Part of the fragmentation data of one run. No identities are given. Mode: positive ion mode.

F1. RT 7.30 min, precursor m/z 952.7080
strong (>30%): 952.7014
medium (5-30%): 758.5692 628.6010 610.5911
weak (<5%): 812.6010 758.6149 639.2263 612.6077 598.5931 355.9875 280.2599 264.2695 262.2556 184.0711

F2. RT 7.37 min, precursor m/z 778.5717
strong (>30%): 778.5693
medium (5-30%): 637.5527 418.3065 392.2916 387.2893 361.2741
weak (<5%): 776.1393 761.3139 761.2907 760.5652 743.6110 720.5598 510.2871 184.0742

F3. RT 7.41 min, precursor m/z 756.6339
strong (>30%): 756.6331 738.6254 615.5643 576.5681
medium (5-30%): 560.5678 558.5552 264.2675 236.2361 184.0736
weak (<5%): 546.5568 393.2997 392.2744 363.2900 337.2778

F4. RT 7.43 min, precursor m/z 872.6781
strong (>30%): 814.6294 184.0741
weak (<5%): 869.8325 813.5612 812.5582 529.3171 220.1826

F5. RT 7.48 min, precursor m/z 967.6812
strong (>30%): 773.6492
medium (5-30%): 967.6771 184.0724
weak (<5%): 772.6128

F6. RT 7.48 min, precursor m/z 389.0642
strong (>30%): 195.0359 116.9689
medium (5-30%): 389.0637 371.0518
weak (<5%): 329.0051 159.0105 152.9893 134.9798

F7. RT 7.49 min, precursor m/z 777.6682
strong (>30%): 184.0738
medium (5-30%): 734.5082 636.5474 392.2993 385.2827 185.0747 125.0012
weak (<5%): 733.5197 653.6512 386.2981 386.2690 187.0851 186.0848

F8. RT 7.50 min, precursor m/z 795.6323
strong (>30%): 795.6310
medium (5-30%): 736.5587 612.5679
weak (<5%): 184.0726

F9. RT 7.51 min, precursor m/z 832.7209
strong (>30%): 774.6487 184.0735
medium (5-30%): 773.6393 773.5378 649.5074 185.0771
weak (<5%): 830.0508 691.6025 649.5439 465.3384 186.0749

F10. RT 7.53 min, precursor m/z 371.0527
strong (>30%): 371.0497 195.0363 116.9700
medium (5-30%): 353.0553 329.0227 329.0060 268.9410 152.9905
weak (<5%): 310.9885 134.9770

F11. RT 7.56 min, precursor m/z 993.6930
strong (>30%): 799.6656
medium (5-30%): 993.6917 184.0735

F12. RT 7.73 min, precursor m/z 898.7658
strong (>30%): 898.7686
medium (5-30%): 184.0742
weak (<5%): 868.6255 840.6312 839.6102 839.5719 838.6220 827.7015 813.6831 715.6033 198.0883 125.0013 86.0981 71.0759

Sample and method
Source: Homo sapiens
Study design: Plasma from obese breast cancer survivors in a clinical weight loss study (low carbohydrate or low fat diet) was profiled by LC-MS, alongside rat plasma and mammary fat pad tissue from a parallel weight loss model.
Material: plasma
Method: QTOF positive mode
Study: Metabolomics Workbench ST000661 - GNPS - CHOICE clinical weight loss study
